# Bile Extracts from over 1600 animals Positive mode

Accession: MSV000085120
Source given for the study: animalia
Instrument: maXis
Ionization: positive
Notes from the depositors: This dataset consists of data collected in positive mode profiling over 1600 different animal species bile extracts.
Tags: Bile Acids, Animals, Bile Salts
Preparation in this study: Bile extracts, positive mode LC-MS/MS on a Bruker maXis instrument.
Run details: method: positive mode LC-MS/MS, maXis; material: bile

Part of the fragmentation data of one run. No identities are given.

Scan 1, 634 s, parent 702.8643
104.1106: 31; 156.9732: 22; 158.9643: 260; 184.0738: 999; 185.0798: 68;
226.9528: 815; 227.9551: 20; 294.9212: 59; 317.2228: 25; 362.9038: 54;
362.9361: 49; 430.8831: 20; 632.5378: 44; 699.4902: 21; 699.5297: 67;
700.5797: 20

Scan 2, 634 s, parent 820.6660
135.0085: 24; 158.9347: 40; 158.9647: 367; 179.0317: 23; 202.9808: 26;
212.0919: 29; 216.9187: 35; 222.9801: 38; 226.9480: 280; 232.9123: 27;
260.9502: 26; 264.2575: 45; 267.0786: 27; 270.9716: 27; 315.0413: 26;
345.9099: 26; 430.9230: 25; 549.2891: 23; 616.5546: 99; 617.5399: 50;
618.5814: 34; 685.3845: 25; 752.4697: 32; 765.5046: 23; 820.6656: 999

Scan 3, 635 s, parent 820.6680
146.9777: 47; 158.9638: 406; 184.0735: 71; 226.9511: 612; 227.9610: 25;
228.9467: 37; 239.0703: 26; 270.9798: 53; 300.9390: 22; 336.9203: 28;
352.9095: 27; 362.9192: 30; 616.5547: 154; 617.5306: 28; 617.5713: 80;
641.3991: 22; 686.6096: 28; 765.4488: 34; 818.6829: 30; 820.6693: 999

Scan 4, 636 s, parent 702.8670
121.1023: 23; 132.9726: 23; 157.1122: 22; 158.9629: 184; 184.0735: 999;
185.0768: 107; 226.9512: 599; 227.9593: 37; 228.9581: 50; 294.9482: 29;
298.0209: 27; 336.9195: 23; 345.1446: 24; 362.9315: 68; 430.9115: 59;
439.2911: 27; 616.5690: 38; 631.4997: 34; 632.5351: 42; 699.5576: 42;
700.5468: 45; 700.5956: 35

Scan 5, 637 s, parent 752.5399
184.0379: 17; 184.0748: 118; 226.9503: 54; 616.3970: 31; 616.5626: 714;
617.4377: 21; 617.5660: 298; 618.4729: 24; 618.5727: 78; 619.5292: 19;
668.5851: 29; 693.3426: 27; 694.3295: 25; 709.1448: 30; 709.2283: 40;
709.3763: 999; 710.1523: 18; 710.2236: 36; 710.3816: 537; 711.2205: 24;
711.3788: 510; 712.2313: 20; 712.3846: 188; 713.3834: 94; 749.5347: 32;
749.5723: 29; 750.3195: 28; 750.4078: 52

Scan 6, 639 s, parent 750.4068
120.9612: 17; 158.9648: 23; 216.9224: 23; 226.9527: 53; 270.9780: 20;
616.4626: 48; 616.5643: 448; 617.5668: 142; 618.5156: 20; 618.5569: 22;
693.3558: 43; 694.3228: 18; 695.3019: 15; 695.3584: 17; 709.1550: 29;
709.1913: 47; 709.2585: 113; 709.3799: 999; 709.4805: 18; 710.3835: 500;
711.2427: 66; 711.3826: 589; 712.3754: 172; 713.3671: 31; 747.5350: 19;
748.5480: 19; 748.5960: 27; 750.4051: 43

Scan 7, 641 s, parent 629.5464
134.9790: 43; 135.0041: 93; 156.9935: 49; 158.9592: 86; 226.9524: 87;
262.2528: 153; 263.2571: 74; 351.2468: 999; 352.2493: 180; 627.5229: 102;
629.5507: 216

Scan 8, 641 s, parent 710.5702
135.0030: 26; 158.9646: 24; 174.9431: 36; 200.9354: 41; 216.9336: 28;
218.9183: 26; 226.9534: 66; 244.9546: 35; 281.0929: 26; 311.8907: 26;
336.9214: 47; 352.9332: 26; 362.9454: 34; 642.4365: 47; 642.5736: 999;
643.4587: 48; 643.5162: 116; 643.5706: 343; 644.4954: 46; 644.5383: 42;
644.5744: 63; 644.8260: 24

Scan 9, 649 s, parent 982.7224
135.0021: 62; 158.9630: 240; 200.9456: 85; 218.9306: 78; 226.9009: 68;
226.9525: 999; 227.9580: 67; 294.9446: 112; 336.9250: 95; 362.8744: 102;
362.9241: 128; 382.2959: 56; 404.9092: 63; 430.9037: 78; 431.8727: 56;
433.0394: 55; 448.0292: 70; 472.9085: 69; 540.9656: 55; 571.0179: 66;
575.3891: 58; 616.5615: 63; 636.6190: 56; 642.5765: 64; 743.4439: 57;
784.5052: 85; 864.4179: 65

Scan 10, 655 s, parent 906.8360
158.9633: 343; 162.0465: 60; 218.9247: 66; 226.8906: 69; 226.9497: 999;
227.8742: 42; 227.9608: 46; 243.0066: 52; 266.9784: 45; 270.9701: 90;
278.1465: 42; 294.9330: 88; 305.1052: 42; 329.2209: 41; 336.9198: 49;
346.0335: 42; 362.8668: 94; 362.9247: 433; 430.8233: 61; 430.9133: 256;
431.9191: 42; 485.3105: 67; 498.8931: 90; 566.8714: 63; 707.5014: 47;
769.5523: 43; 770.5861: 46; 837.6443: 42

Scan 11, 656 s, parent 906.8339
135.0108: 35; 146.9801: 57; 158.9695: 131; 201.9522: 37; 216.9197: 61;
226.9519: 999; 267.1641: 36; 270.9843: 43; 294.9315: 84; 295.9591: 36;
298.0324: 41; 313.0501: 34; 321.2035: 33; 329.2329: 42; 336.9118: 39;
362.9232: 293; 430.9077: 271; 431.9094: 35; 485.2991: 82; 498.8840: 113;
566.8928: 94; 574.8907: 37; 634.8459: 34; 678.8982: 33; 803.3710: 40;
902.6888: 46

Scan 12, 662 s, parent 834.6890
135.0000: 65; 158.9240: 37; 158.9615: 285; 187.0323: 32; 200.9485: 47;
226.9506: 987; 236.0274: 34; 267.2791: 48; 270.9770: 65; 294.9351: 55;
311.2946: 37; 329.2459: 69; 344.9254: 40; 362.9254: 218; 430.9110: 157;
498.9018: 43; 542.5186: 53; 630.5490: 73; 630.5891: 95; 631.5776: 36;
767.5048: 97; 767.5558: 168; 768.4969: 38; 768.5649: 67; 769.5668: 86;
770.5684: 86; 832.6326: 35; 834.6825: 999

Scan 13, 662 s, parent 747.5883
135.0046: 201; 158.9641: 121; 184.0703: 73; 200.9505: 226; 204.0266: 52;
216.9246: 54; 220.9417: 54; 226.9539: 342; 254.9211: 46; 269.9727: 57;
270.9782: 455; 336.9293: 117; 364.9414: 48; 375.1777: 45; 406.9531: 71;
463.2582: 47; 474.8897: 50; 611.4881: 48; 647.3021: 57; 682.5900: 118;
709.3942: 90; 745.5793: 440; 747.5899: 999

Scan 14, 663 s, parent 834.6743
158.9642: 333; 160.0398: 27; 184.0765: 35; 226.9529: 777; 236.0261: 25;
270.9838: 60; 294.9388: 41; 312.1107: 26; 329.2368: 65; 330.2431: 29;
348.2606: 29; 362.9242: 115; 430.8975: 90; 485.2872: 28; 498.9009: 25;
581.4579: 35; 630.4545: 28; 630.5777: 61; 631.5981: 37; 632.5788: 26;
699.5146: 26; 767.5523: 131; 768.5643: 44; 769.5242: 45; 769.5931: 124;
770.5711: 54; 832.4230: 26; 834.6785: 999

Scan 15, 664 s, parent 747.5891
134.0264: 38; 134.9985: 163; 158.9671: 75; 184.0720: 78; 200.9103: 62;
200.9562: 166; 201.9490: 46; 226.9438: 122; 227.0792: 37; 250.2623: 45;
269.9972: 71; 270.9801: 306; 271.9820: 66; 272.0266: 45; 286.0450: 37;
336.9267: 96; 338.9707: 43; 381.2326: 73; 406.9539: 43; 463.3007: 51;
463.3484: 47; 474.9235: 42; 481.3246: 48; 709.3815: 54; 745.4539: 38;
745.5451: 133; 745.5826: 180; 747.5969: 999

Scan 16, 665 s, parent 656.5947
135.0005: 26; 158.9738: 16; 299.0515: 15; 315.0041: 16; 318.9411: 15;
327.2295: 14; 654.4324: 19; 654.5811: 17; 656.5909: 999

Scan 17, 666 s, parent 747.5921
109.0992: 17; 134.0261: 19; 135.0023: 83; 145.1003: 17; 158.9666: 43;
200.9500: 69; 216.9097: 21; 226.9542: 94; 269.9609: 16; 270.9804: 108;
294.0145: 20; 336.9295: 40; 338.9668: 22; 362.9225: 21; 381.2257: 21;
381.2772: 17; 408.9430: 16; 461.3002: 16; 463.2824: 20; 463.3165: 55;
481.2890: 21; 481.3241: 35; 709.3882: 33; 744.4406: 21; 744.6652: 17;
745.5697: 68; 747.5895: 999

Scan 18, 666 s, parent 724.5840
132.9835: 17; 134.9954: 18; 135.1048: 17; 146.9507: 21; 200.9424: 22;
226.9495: 21; 270.9719: 26; 306.2124: 17; 502.4973: 18; 542.4891: 111;
543.4838: 71; 656.3960: 19; 656.5944: 999; 657.4293: 39; 657.5950: 454;
658.5985: 90; 659.6281: 27; 660.5635: 18; 666.4588: 45; 666.4976: 52;
667.4857: 33; 668.4722: 17; 685.1832: 17; 685.3586: 45; 685.4332: 169;
686.4283: 84; 687.4324: 17; 721.5691: 44

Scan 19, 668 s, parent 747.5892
134.9791: 9; 134.9995: 27; 175.0033: 10; 195.0919: 10; 200.9452: 26;
226.9550: 24; 235.0922: 9; 270.9657: 42; 281.1978: 10; 283.2551: 9;
336.9222: 21; 381.2226: 13; 463.2970: 30; 464.3195: 15; 481.3264: 16;
619.5448: 9; 709.3989: 13; 710.3861: 10; 711.3043: 10; 743.6255: 14;
744.6147: 15; 745.5875: 30; 747.5918: 999

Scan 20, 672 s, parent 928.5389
158.9634: 262; 159.9634: 32; 160.0258: 21; 200.9439: 40; 226.9505: 999;
227.9485: 34; 270.9725: 27; 289.1161: 26; 294.9321: 131; 312.0378: 21;
382.9865: 31; 542.4485: 20; 631.5680: 21; 656.4874: 27; 656.5803: 125;
657.5504: 31; 657.6025: 85; 666.4832: 37; 667.4872: 32; 725.5153: 43;
725.5694: 35

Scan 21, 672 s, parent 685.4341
135.0051: 94; 226.9550: 56; 321.1714: 132; 617.5675: 80; 619.5460: 50;
620.5204: 58; 683.3423: 58; 683.4340: 245; 683.5373: 52; 683.6118: 86;
685.4362: 999

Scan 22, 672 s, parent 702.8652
136.0073: 18; 156.9789: 21; 158.9646: 318; 159.9714: 28; 162.0443: 26;
184.0728: 374; 185.0672: 26; 226.8867: 52; 226.9496: 999; 227.9509: 60;
228.9399: 24; 281.1758: 21; 294.9258: 42; 295.9387: 18; 333.2047: 18;
334.1989: 18; 362.9307: 84; 411.9106: 20; 430.8592: 19; 430.9148: 60;
630.5362: 25; 631.5848: 76; 632.5965: 22; 699.5822: 17

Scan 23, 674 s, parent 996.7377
155.8225: 25; 158.9654: 188; 226.8819: 38; 226.9531: 999; 227.9586: 70;
228.9530: 59; 243.0332: 28; 270.9789: 45; 294.9412: 93; 362.8767: 26;
362.9317: 35; 437.2119: 27; 449.9953: 25; 498.8749: 27; 634.9851: 26;
653.1637: 25; 656.5402: 28; 656.6024: 98; 657.4891: 25; 657.5665: 28;
658.5924: 25; 668.6310: 30; 725.5579: 59; 726.5173: 44; 727.5751: 31

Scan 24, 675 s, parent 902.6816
135.0082: 111; 158.9643: 202; 209.0699: 37; 226.8890: 39; 226.9520: 999;
266.2720: 39; 270.9720: 71; 294.9365: 64; 329.1752: 45; 329.2397: 129;
362.8229: 40; 362.9302: 217; 412.9201: 37; 430.9071: 175; 446.1252: 35;
498.9051: 118; 542.9304: 48; 631.5982: 63; 766.4946: 44; 769.5383: 33;
769.5850: 77; 770.5554: 42; 770.5937: 40; 834.6472: 159; 834.6904: 274;
835.6541: 87; 835.6942: 162; 900.6816: 60

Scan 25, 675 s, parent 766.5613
97.0784: 53; 135.0008: 67; 146.9787: 79; 158.9627: 180; 200.9485: 60;
218.9177: 90; 226.8922: 62; 226.9492: 999; 244.0594: 64; 270.8366: 48;
270.9755: 203; 273.1415: 50; 294.9345: 181; 301.1637: 47; 329.2419: 272;
362.9334: 170; 430.9148: 100; 497.4214: 62; 625.5367: 49; 629.5394: 62;
630.5199: 83; 630.5884: 397; 631.5651: 106; 631.6255: 50; 632.6147: 59;
656.5960: 58; 705.4573: 57; 706.4679: 64

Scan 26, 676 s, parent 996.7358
135.0032: 40; 158.9614: 244; 216.8670: 44; 226.8864: 40; 226.9503: 999;
228.9331: 53; 243.9385: 39; 270.9858: 44; 284.9152: 39; 294.9429: 154;
315.0032: 51; 362.9251: 59; 383.0147: 50; 406.9556: 60; 430.9230: 82;
450.9657: 49; 464.9166: 39; 656.4503: 61; 656.5996: 70; 657.5659: 52;
657.6103: 72; 666.4778: 105; 725.5435: 56; 726.5607: 40; 838.8206: 43;
858.5213: 57; 863.6530: 38; 996.7453: 253

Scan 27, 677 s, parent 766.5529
107.9523: 37; 134.0191: 43; 146.9731: 68; 158.9629: 157; 200.9542: 61;
226.0216: 38; 226.9528: 999; 230.9454: 40; 294.9202: 95; 294.9494: 69;
329.2438: 135; 362.9228: 157; 415.0618: 40; 430.9258: 99; 437.1765: 56;
494.2808: 51; 559.4650: 41; 614.5654: 37; 630.5811: 243; 631.4435: 37;
631.5846: 123; 633.5491: 37; 697.5039: 42; 699.5792: 42; 763.6414: 39;
764.1837: 60; 764.6014: 48; 766.5415: 49

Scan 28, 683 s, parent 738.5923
135.0074: 61; 158.9597: 85; 184.0809: 47; 226.9496: 349; 228.9368: 53;
243.9378: 53; 244.9565: 41; 294.9258: 50; 367.2490: 257; 368.2354: 67;
474.9367: 42; 595.3064: 39; 670.4583: 59; 670.6081: 999; 671.4573: 43;
671.6096: 639; 672.5951: 99; 672.6288: 83; 673.5861: 42; 735.5853: 185;
736.5490: 39; 736.5940: 86; 738.5842: 46

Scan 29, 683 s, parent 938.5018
135.0025: 56; 158.9596: 164; 226.8954: 74; 226.9507: 999; 270.9751: 47;
294.8856: 68; 294.9397: 137; 352.8886: 48; 362.9270: 166; 420.8602: 62;
430.8787: 72; 430.9140: 204; 458.9469: 46; 472.9104: 62; 498.8939: 135;
530.9083: 46; 566.8171: 47; 619.4613: 60; 670.5697: 90; 670.6216: 105;
702.8328: 49; 743.4514: 45; 790.5162: 68; 802.4339: 84; 802.5020: 133;
803.5476: 84; 804.5345: 48; 935.6955: 51

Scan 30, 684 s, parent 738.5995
158.9596: 78; 175.1397: 24; 184.0657: 57; 226.8438: 31; 226.9490: 117;
262.9651: 24; 276.9471: 26; 353.2152: 34; 365.2229: 25; 367.2436: 195;
368.2496: 51; 369.2429: 32; 438.1424: 25; 502.8326: 25; 595.4686: 51;
670.5038: 72; 670.6072: 999; 671.4334: 37; 671.5063: 53; 671.6092: 399;
672.6254: 132; 734.5700: 34; 735.4766: 46; 735.5530: 139; 735.5922: 261;
736.3868: 27; 736.4388: 34; 736.5920: 170

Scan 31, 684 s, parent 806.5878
146.9811: 78; 158.9615: 63; 184.0714: 208; 200.9526: 37; 226.9536: 97;
270.9752: 41; 298.0260: 27; 305.1546: 26; 367.1513: 27; 367.2130: 28;
465.2318: 25; 600.9523: 27; 619.4773: 44; 620.4642: 39; 627.5423: 27;
656.6053: 28; 670.4551: 82; 670.6089: 999; 671.4590: 50; 671.6083: 372;
672.6154: 98; 673.6078: 29; 735.5532: 28; 735.5987: 114; 736.5610: 28;
736.6042: 58; 737.6109: 38; 743.4230: 28

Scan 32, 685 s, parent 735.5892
158.9642: 43; 176.0649: 27; 200.9433: 34; 209.1109: 29; 226.9497: 248;
255.9651: 31; 270.9711: 36; 324.9009: 35; 326.8931: 32; 362.9292: 61;
365.1385: 27; 365.2251: 222; 366.2328: 73; 367.1400: 33; 367.1884: 89;
367.2403: 453; 368.2307: 60; 392.8884: 31; 670.3235: 49; 670.5093: 123;
670.6068: 999; 671.4946: 34; 671.5771: 230; 671.6180: 291; 672.6204: 28;
733.5273: 69; 733.5804: 138; 735.5848: 468

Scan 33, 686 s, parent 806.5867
134.9914: 19; 135.0054: 23; 146.9810: 70; 158.9572: 35; 184.0734: 85;
200.9500: 20; 226.9501: 99; 309.1856: 19; 362.9337: 25; 367.2439: 98;
598.4330: 20; 605.5558: 30; 619.4687: 29; 620.4709: 40; 627.5075: 22;
670.4136: 33; 670.4731: 52; 670.6075: 999; 671.6134: 435; 672.5049: 25;
672.6141: 127; 673.6418: 21; 735.5352: 38; 735.5945: 63; 736.5892: 72;
743.4662: 30; 744.4290: 24; 803.6377: 25

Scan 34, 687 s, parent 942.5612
146.9827: 23; 158.9634: 215; 159.0216: 17; 226.9063: 46; 226.9517: 999;
227.9541: 32; 270.9770: 23; 294.9326: 99; 362.9264: 36; 368.2408: 18;
430.9123: 21; 498.8898: 14; 566.8876: 19; 597.4883: 17; 670.6140: 162;
671.5217: 19; 671.6005: 28; 671.6417: 25; 672.4503: 17; 672.6084: 19;
735.5696: 21; 736.5963: 32; 803.5520: 21

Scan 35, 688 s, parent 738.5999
158.9591: 18; 216.9261: 11; 226.9534: 59; 259.9373: 14; 263.1491: 11;
313.2663: 12; 366.2131: 14; 367.2431: 343; 368.1696: 15; 368.2450: 87;
369.2476: 21; 599.4461: 11; 599.5124: 17; 670.4124: 30; 670.6099: 999;
671.3307: 12; 671.4668: 28; 671.6123: 576; 672.3983: 13; 672.5475: 38;
672.6166: 108; 673.6065: 18; 689.4014: 10; 735.4032: 13; 735.4590: 22;
735.5864: 207; 736.5864: 149

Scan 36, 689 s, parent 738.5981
164.0117: 12; 184.0758: 21; 201.1653: 10; 226.9542: 50; 250.2453: 10;
298.0179: 16; 367.0588: 14; 367.2410: 311; 368.2449: 94; 369.2458: 21;
638.4167: 11; 670.4296: 26; 670.6057: 999; 671.2225: 11; 671.3699: 22;
671.4913: 44; 671.6082: 453; 672.5090: 15; 672.6172: 124; 673.6494: 11;
674.6129: 12; 735.4075: 10; 735.4447: 16; 735.5894: 192; 735.6684: 21;
736.4438: 12; 736.6002: 208; 738.6055: 24

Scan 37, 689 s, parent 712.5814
169.0552: 16; 226.9278: 17; 226.9451: 19; 238.9068: 17; 243.9356: 18;
343.1758: 17; 644.3740: 25; 644.4465: 55; 644.5941: 999; 645.4257: 29;
645.4885: 39; 645.5916: 463; 646.4988: 22; 646.6072: 109; 647.5755: 16;
647.6162: 21; 709.1904: 20; 709.5978: 19

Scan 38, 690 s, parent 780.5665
146.9677: 15; 158.9614: 22; 184.0731: 278; 200.9400: 16; 226.9454: 44;
411.2225: 16; 528.4608: 16; 571.4377: 15; 644.1454: 20; 644.3483: 17;
644.3957: 28; 644.4533: 64; 644.5894: 999; 645.4893: 46; 645.5909: 400;
646.4158: 17; 646.5270: 27; 646.5981: 115; 647.5954: 34; 670.5733: 14;
780.5735: 30

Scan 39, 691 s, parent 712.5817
200.9633: 10; 226.9200: 10; 226.9474: 11; 331.1736: 11; 437.1965: 10;
438.7057: 10; 641.8446: 11; 644.3599: 18; 644.5942: 999; 645.4783: 44;
645.5993: 528; 646.5994: 117; 647.5818: 17

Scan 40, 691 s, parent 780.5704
133.9820: 14; 135.0014: 16; 158.9505: 13; 184.0077: 21; 184.0284: 14;
184.0725: 221; 185.0776: 30; 200.9604: 13; 295.2123: 13; 301.2101: 15;
411.2315: 18; 449.1875: 14; 479.8293: 13; 644.4319: 41; 644.5920: 999;
645.4023: 15; 645.4310: 20; 645.5999: 508; 646.6035: 85; 647.6232: 28;
723.4703: 16; 780.5752: 31

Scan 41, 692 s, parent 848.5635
134.9949: 33; 146.9782: 55; 158.9651: 993; 162.0154: 38; 200.9548: 32;
226.9059: 84; 226.9521: 999; 228.9408: 34; 362.9149: 36; 373.2051: 31;
644.5131: 80; 644.5984: 353; 645.5258: 35; 645.5596: 77; 645.6027: 145;
646.6017: 84; 647.1374: 32

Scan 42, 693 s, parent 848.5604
158.9191: 46; 158.9643: 999; 159.9645: 36; 184.0681: 34; 226.9525: 828;
270.9736: 22; 498.9185: 22; 644.3898: 23; 644.6000: 227; 645.6042: 73;
646.5931: 25; 781.5683: 23; 781.6214: 24

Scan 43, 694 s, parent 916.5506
156.9987: 16; 158.9034: 13; 158.9632: 328; 226.8633: 16; 226.9514: 999;
227.9490: 36; 228.9509: 25; 294.9373: 92; 295.1568: 14; 308.9650: 13;
336.9279: 13; 362.9242: 14; 372.9265: 14; 383.1813: 16; 434.9597: 12;
616.1275: 12; 644.5231: 48; 644.5903: 130; 645.5342: 37; 645.6006: 66;
848.6820: 17; 852.7014: 13; 914.5670: 15

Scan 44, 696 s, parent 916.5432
158.9633: 339; 161.0169: 17; 185.0459: 16; 200.9538: 25; 226.8838: 18;
226.9501: 999; 227.9196: 16; 227.9549: 22; 228.9484: 20; 231.0823: 16;
270.9703: 25; 294.9053: 27; 294.9369: 87; 301.2040: 19; 506.9818: 15;
610.9447: 15; 633.4551: 15; 644.6006: 125; 645.6095: 56; 666.5803: 15;
914.5106: 17; 914.5635: 19

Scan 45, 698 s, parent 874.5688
146.9832: 109; 158.9069: 39; 158.9635: 730; 226.9505: 999; 227.9579: 51;
244.9884: 39; 298.9358: 36; 367.2404: 32; 376.8336: 34; 430.8835: 54;
430.9174: 54; 670.3514: 34; 670.5212: 34; 670.6108: 101; 671.6223: 77;
735.5692: 48; 737.5956: 57; 802.5586: 42; 805.5452: 32; 810.5906: 52

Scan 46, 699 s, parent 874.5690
146.9828: 37; 158.9632: 999; 200.9556: 50; 207.0962: 42; 226.9515: 919;
227.9536: 77; 256.9608: 53; 265.9510: 46; 294.9411: 33; 311.9279: 33;
314.9906: 51; 331.2155: 32; 362.8927: 33; 362.9318: 71; 498.8933: 50;
606.5154: 33; 620.4827: 69; 627.5398: 33; 656.5610: 36; 670.6124: 225;
671.6176: 66; 736.5685: 70; 743.4552: 33; 803.5594: 39; 810.5187: 36;
871.6876: 34

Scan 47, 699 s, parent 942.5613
146.9886: 17; 158.9638: 134; 159.9621: 17; 226.9511: 999; 227.9587: 32;
228.9508: 21; 270.9830: 20; 294.8769: 21; 294.9324: 108; 338.8955: 21;
362.9231: 42; 430.9081: 22; 619.4730: 26; 670.6073: 183; 671.6126: 69;
735.5712: 20; 743.4329: 20; 802.5517: 26; 803.5461: 23

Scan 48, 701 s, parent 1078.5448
158.9536: 70; 226.8481: 35; 226.9505: 999; 227.9420: 27; 228.9370: 26;
252.8735: 27; 270.9824: 31; 294.9369: 197; 296.9344: 32; 297.9717: 23;
298.0419: 24; 362.9257: 250; 397.8869: 24; 430.8465: 25; 430.9113: 167;
498.8993: 25; 670.5938: 29; 744.4566: 24; 802.5513: 36; 803.5546: 26

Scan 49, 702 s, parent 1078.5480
158.9607: 130; 161.0180: 23; 191.0187: 25; 194.1142: 21; 226.8932: 53;
226.9498: 999; 227.9518: 40; 228.9538: 26; 270.9782: 37; 294.9027: 33;
294.9349: 144; 299.0757: 29; 336.8879: 27; 362.9273: 158; 394.9941: 23;
406.9316: 24; 430.9110: 75; 498.9023: 81; 566.9094: 22; 619.4658: 22;
644.6167: 21; 670.6185: 46; 764.5097: 23; 803.5443: 39; 810.5754: 22;
1075.8002: 22

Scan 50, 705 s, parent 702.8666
156.9822: 17; 158.9636: 235; 184.0755: 205; 185.0782: 32; 226.9504: 999;
227.9558: 76; 294.8710: 26; 294.9378: 103; 298.0139: 19; 299.0546: 17;
333.1994: 28; 335.1595: 19; 335.2227: 18; 362.8761: 17; 362.9282: 104;
468.3777: 16; 499.9195: 20; 520.4840: 16

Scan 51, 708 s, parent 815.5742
134.9807: 61; 135.0041: 68; 158.9647: 48; 184.0833: 84; 200.9504: 161;
226.9035: 63; 226.9504: 217; 270.9728: 433; 271.9822: 44; 329.1373: 59;
329.2411: 999; 330.1886: 48; 330.2339: 204; 331.2476: 54; 336.9220: 76;
338.9545: 69; 379.9105: 44; 404.8817: 54; 463.3062: 84; 472.9173: 51;
474.9420: 42; 485.3017: 374; 486.2617: 83; 486.3047: 156; 487.2824: 43;
676.6394: 55; 769.5676: 180; 770.5749: 66
